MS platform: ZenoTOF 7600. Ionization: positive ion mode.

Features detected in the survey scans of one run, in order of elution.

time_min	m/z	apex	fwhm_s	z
8.36	750.302	4.7e2	1	-
8.36	803.249	2.1e2	1	-
8.36	562.777	3.1e2	1	-
8.36	562.679	3.1e2	1	-
8.36	803.167	2.0e2	1	-
8.37	522.136	1.7e2	2	-
8.37	592.449	4.3e2	1	-
8.37	662.148	3.5e2	1	-
8.37	592.238	2.8e2	1	-
8.37	703.468	2.2e2	1	-
8.37	592.186	1.9e2	1	-
8.37	865.113	7.6e2	3	-
8.38	684.367	1.8e2	2	-
8.38	625.362	6.0e2	1	-
8.38	661.734	4.9e2	1	-
8.38	1022.862	2.8e2	1	-
8.39	937.039	2.5e2	1	-
8.39	562.729	2.2e2	1	-
8.39	661.794	7.4e2	2	-
8.39	1022.771	5.4e2	1	-
8.39	625.028	3.0e2	2	-
8.39	536.167	1.9e2	1	-
8.39	592.556	1.7e2	1	-
8.39	662.147	3.9e2	1	-
8.40	592.291	3.1e2	1	-
8.40	562.777	1.8e2	2	-
8.40	684.034	1.7e2	1	-
8.41	684.201	3.1e2	3	-
8.41	803.821	2.8e2	2	-
8.41	592.449	2.4e2	1	-
8.41	937.624	3.0e2	1	-
8.41	703.532	2.5e2	1	-
8.41	803.319	5.3e2	1	-
8.41	1022.771	3.2e2	1	-
8.41	1124.948	3.1e2	3	-
8.41	562.881	1.8e2	1	-
8.42	1249.607	6.0e2	1	-
8.42	562.927	2.0e2	1	-
8.42	592.344	3.7e2	1	-
8.42	625.029	3.7e2	1	-
8.42	703.469	2.3e2	1	-
8.42	937.456	5.6e2	2	-
8.42	937.542	5.0e2	1	-
8.42	727.143	1.7e2	1	-
8.43	592.289	4.0e2	1	-
8.43	1022.769	3.0e2	1	-
8.43	750.303	5.1e2	1	-
8.43	703.470	3.7e2	1	-
8.43	865.035	3.4e2	1	-
8.44	1125.050	2.6e2	1	-
8.44	662.147	2.4e2	1	-
8.44	703.031	3.2e2	1	-
8.44	625.361	2.4e2	1	-
8.44	592.448	1.8e2	1	-
8.44	625.084	4.7e2	1	-
8.44	803.318	3.8e2	1	-
8.44	750.368	2.6e2	1	-
8.44	562.776	2.1e2	1	-
8.44	756.629	1.7e2	1	-
8.45	625.196	5.2e2	1	-
8.45	662.090	3.5e2	1	-
8.45	536.073	2.7e2	1	-
8.46	661.736	2.8e2	1	-
8.46	562.876	2.6e2	1	-
8.46	625.306	4.7e2	1	-
8.46	1124.246	3.5e2	1	-
8.46	803.893	2.5e2	1	-
8.46	592.397	2.2e2	1	-
8.46	1022.771	2.0e2	2	-
8.46	1124.948	5.5e2	1	-
8.46	592.292	3.3e2	1	-
8.46	562.727	1.7e2	1	-
8.46	703.095	6.4e2	1	-
8.47	803.392	5.9e2	1	-
8.47	750.299	3.0e2	1	-
8.47	865.038	2.5e2	1	-
8.47	703.532	1.7e2	1	-
8.47	1022.134	2.8e2	2	-
8.47	937.037	2.3e2	1	-
8.47	702.967	2.0e2	1	2
8.48	1124.144	1.7e2	1	-
8.48	625.083	4.7e2	1	-
8.48	661.852	5.0e2	2	-
8.48	703.030	3.9e2	1	-
8.48	1249.159	3.0e2	1	-
8.48	592.344	2.9e2	1	-
8.48	562.777	2.8e2	1	-
8.49	1022.680	4.3e2	1	-
8.49	750.368	1.7e2	1	-
8.49	662.147	2.7e2	1	-
8.49	562.875	2.5e2	1	-
8.49	750.233	6.8e2	1	-
8.49	1125.147	2.7e2	1	-
8.49	562.725	1.8e2	1	-
8.49	703.469	2.0e2	1	-
8.49	1124.146	1.8e2	1	-
8.50	661.795	6.1e2	1	-
8.50	703.030	3.6e2	2	-
8.50	592.345	3.1e2	1	-
8.51	625.196	3.8e2	2	-
